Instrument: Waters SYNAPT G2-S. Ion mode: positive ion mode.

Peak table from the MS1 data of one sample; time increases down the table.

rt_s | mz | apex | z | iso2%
587 | 252.877 | 8.1e2 | - | -
587 | 481.312 | 7.1e2 | - | -
587 | 336.838 | 5.4e2 | - | -
587 | 139.087 | 4.4e2 | - | -
587 | 430.389 | 4.2e2 | - | -
587 | 185.889 | 3.9e2 | - | -
591 | 285.204 | 5.8e2 | - | -
591 | 352.809 | 4.0e2 | - | -
591 | 719.524 | 3.7e2 | - | -
591 | 229.156 | 3.0e2 | - | -
591 | 370.868 | 2.9e2 | - | -
591 | 127.087 | 2.3e2 | - | -
595 | 457.350 | 1.7e3 | - | -
595 | 413.324 | 1.6e3 | 1 | -
595 | 268.851 | 9.9e2 | - | -
595 | 145.106 | 6.6e2 | - | -
595 | 153.102 | 3.3e2 | - | -
595 | 141.066 | 2.7e2 | - | -
595 | 557.092 | 2.6e2 | - | -
600 | 182.058 | 1.2e3 | - | -
600 | 243.121 | 1.1e3 | - | -
600 | 524.822 | 9.9e2 | - | -
600 | 350.255 | 6.4e2 | - | -
600 | 259.116 | 4.3e2 | - | -
600 | 318.124 | 4.2e2 | - | -
600 | 284.825 | 4.0e2 | - | -
600 | 270.978 | 3.8e2 | - | -
600 | 761.573 | 3.8e2 | - | -
600 | 192.138 | 3.6e2 | - | -
600 | 280.097 | 3.6e2 | - | -
600 | 305.155 | 3.5e2 | - | -
600 | 126.067 | 2.9e2 | - | -
600 | 509.345 | 2.7e2 | - | -
600 | 182.894 | 2.2e2 | - | -
603 | 249.184 | 2.3e3 | - | -
603 | 301.075 | 2.1e3 | 1 | -
603 | 261.110 | 1.7e3 | - | -
603 | 236.168 | 1.5e3 | - | -
603 | 466.320 | 1.4e3 | - | -
603 | 337.104 | 1.3e3 | - | -
603 | 377.207 | 9.4e2 | - | -
603 | 176.119 | 7.4e2 | - | -
603 | 239.090 | 7.2e2 | - | -
603 | 207.111 | 5.6e2 | - | -
603 | 359.106 | 5.6e2 | - | -
603 | 136.049 | 5.5e2 | - | -
603 | 189.115 | 5.0e2 | - | -
603 | 398.240 | 5.0e2 | - | -
603 | 157.084 | 4.6e2 | - | -
603 | 241.177 | 4.5e2 | - | -
603 | 317.137 | 4.2e2 | - | -
603 | 235.130 | 4.0e2 | - | -
603 | 347.132 | 3.7e2 | - | -
603 | 291.157 | 3.6e2 | - | -
603 | 221.164 | 3.3e2 | - | -
603 | 221.114 | 3.2e2 | - | -
603 | 181.096 | 3.1e2 | - | -
603 | 279.158 | 2.6e2 | - | -
606 | 327.101 | 1.2e3 | - | -
606 | 343.132 | 1.1e3 | - | -
606 | 366.140 | 6.2e2 | - | -
606 | 114.092 | 4.4e2 | - | -
606 | 165.103 | 4.3e2 | - | -
606 | 379.116 | 4.0e2 | - | -
606 | 287.146 | 3.5e2 | - | -
606 | 175.125 | 2.4e2 | - | -
611 | 311.127 | 2.9e3 | - | -
611 | 273.095 | 1.8e3 | - | -
611 | 363.251 | 7.8e2 | - | -
611 | 125.071 | 6.7e2 | - | -
611 | 113.964 | 3.8e2 | - | -
611 | 437.208 | 2.8e2 | - | -
611 | 400.218 | 2.2e2 | - | -
615 | 471.364 | 1.3e3 | - | -
615 | 427.339 | 1.3e3 | - | -
615 | 284.295 | 9.6e2 | - | -
615 | 383.314 | 7.0e2 | - | -
615 | 289.068 | 4.2e2 | - | -
615 | 135.092 | 3.9e2 | - | -
615 | 250.868 | 3.1e2 | - | -
615 | 172.113 | 2.8e2 | - | -
615 | 770.850 | 2.8e2 | - | -
615 | 240.003 | 2.7e2 | - | -
619 | 201.074 | 1.3e3 | - | -
619 | 245.100 | 1.1e3 | - | -
619 | 137.108 | 1.0e3 | - | -
619 | 218.109 | 8.8e2 | - | -
619 | 634.872 | 5.8e2 | - | -
619 | 285.131 | 5.1e2 | - | -
619 | 449.197 | 4.6e2 | - | -
619 | 194.130 | 3.7e2 | - | -
619 | 259.151 | 3.6e2 | - | -
619 | 308.207 | 3.3e2 | - | -
619 | 167.118 | 2.8e2 | - | -
619 | 388.851 | 2.8e2 | - | -
623 | 193.132 | 5.1e2 | - | -
623 | 472.810 | 5.1e2 | - | -
623 | 708.808 | 4.1e2 | - | -
623 | 402.359 | 3.6e2 | - | -
623 | 456.837 | 3.2e2 | - | -
623 | 192.115 | 2.9e2 | - | -
623 | 614.814 | 2.8e2 | - | -
623 | 175.085 | 2.6e2 | - | -
623 | 166.136 | 2.3e2 | - | -
628 | 524.357 | 1.1e3 | - | -
628 | 289.126 | 5.4e2 | - | -
628 | 831.686 | 3.0e2 | - | -
628 | 279.193 | 2.9e2 | - | -
628 | 396.870 | 2.3e2 | - | -
631 | 315.178 | 1.1e3 | - | -
631 | 231.122 | 5.4e2 | - | -
631 | 303.105 | 4.9e2 | - | -
631 | 724.781 | 4.0e2 | - | -
631 | 293.173 | 3.6e2 | - | -
631 | 174.103 | 3.5e2 | - | -
631 | 260.899 | 3.4e2 | - | -
631 | 153.067 | 3.2e2 | - | -
631 | 495.307 | 2.7e2 | - | -
631 | 354.894 | 2.2e2 | - | -
635 | 179.064 | 1.4e3 | - | -
635 | 261.131 | 1.2e3 | - | -
635 | 274.876 | 4.4e2 | - | -
635 | 107.061 | 4.2e2 | - | -
635 | 153.103 | 4.1e2 | - | -
635 | 166.109 | 3.8e2 | - | -
635 | 410.851 | 3.4e2 | - | -
635 | 832.686 | 3.0e2 | - | -
635 | 546.827 | 2.9e2 | - | -
635 | 307.190 | 2.4e2 | - | -
635 | 760.733 | 2.1e2 | - | -
635 | 121.076 | 2.0e2 | - | -
639 | 441.356 | 1.2e3 | - | -
639 | 258.280 | 7.9e2 | - | -
639 | 332.328 | 7.2e2 | - | -
639 | 245.137 | 4.1e2 | - | -
639 | 376.218 | 3.8e2 | - | -
639 | 154.098 | 2.6e2 | - | -
643 | 279.094 | 1.7e3 | - | -
643 | 233.079 | 1.1e3 | - | -
643 | 125.091 | 9.1e2 | - | -
643 | 174.083 | 6.7e2 | - | -
643 | 177.114 | 5.3e2 | - | -
643 | 229.068 | 5.3e2 | - | -
643 | 262.180 | 3.4e2 | - | -
643 | 789.595 | 3.3e2 | - | -
643 | 216.125 | 2.8e2 | - | -
643 | 380.897 | 2.7e2 | - | -
643 | 171.063 | 2.4e2 | - | -
643 | 225.112 | 2.2e2 | - | -
648 | 220.111 | 6.2e2 | - | -
648 | 224.030 | 5.9e2 | - | -
648 | 427.209 | 5.4e2 | - | -
648 | 561.366 | 4.6e2 | - | -
648 | 153.114 | 3.6e2 | - | -
648 | 488.871 | 3.0e2 | - | -
648 | 598.829 | 3.0e2 | - | -
651 | 361.147 | 1.3e3 | - | -
651 | 213.147 | 1.0e3 | - | -
651 | 164.119 | 5.1e2 | - | -
651 | 178.123 | 4.6e2 | - | -
651 | 488.784 | 3.2e2 | - | -
651 | 844.779 | 3.1e2 | - | -
656 | 338.342 | 3.0e3 | - | -
656 | 514.872 | 1.0e3 | - | -
656 | 566.887 | 8.4e2 | - | -
656 | 259.115 | 6.7e2 | - | -
656 | 290.073 | 6.7e2 | - | -
656 | 498.900 | 6.3e2 | - | -
656 | 718.835 | 6.2e2 | - | -
656 | 382.317 | 4.9e2 | - | -
656 | 172.111 | 4.1e2 | - | -
656 | 149.108 | 3.7e2 | - | -
656 | 207.123 | 3.5e2 | - | -
656 | 192.114 | 2.8e2 | - | -
656 | 228.232 | 2.1e2 | - | -
656 | 313.213 | 1.7e2 | - | -
659 | 802.790 | 4.7e2 | - | -
659 | 150.977 | 4.0e2 | - | -
659 | 181.095 | 3.8e2 | - | -
659 | 624.847 | 3.6e2 | - | -
659 | 577.248 | 3.4e2 | - | -
659 | 656.790 | 3.4e2 | - | -
659 | 161.107 | 3.3e2 | - | -
659 | 692.835 | 3.2e2 | - | -
659 | 150.092 | 3.1e2 | - | -
659 | 221.161 | 3.1e2 | - | -
659 | 413.323 | 2.8e2 | - | -
663 | 317.121 | 2.1e3 | - | -
663 | 582.401 | 2.1e3 | - | -
663 | 381.110 | 6.4e2 | - | -
663 | 234.894 | 6.2e2 | - | -
663 | 163.124 | 4.5e2 | - | -
663 | 359.203 | 4.1e2 | - | -
663 | 792.770 | 3.7e2 | - | -
663 | 329.157 | 3.7e2 | - | -
663 | 299.111 | 3.4e2 | - | -
663 | 184.112 | 3.4e2 | - | -
663 | 400.217 | 3.2e2 | - | -
663 | 338.108 | 2.2e2 | - | -
667 | 199.181 | 1.2e3 | - | -
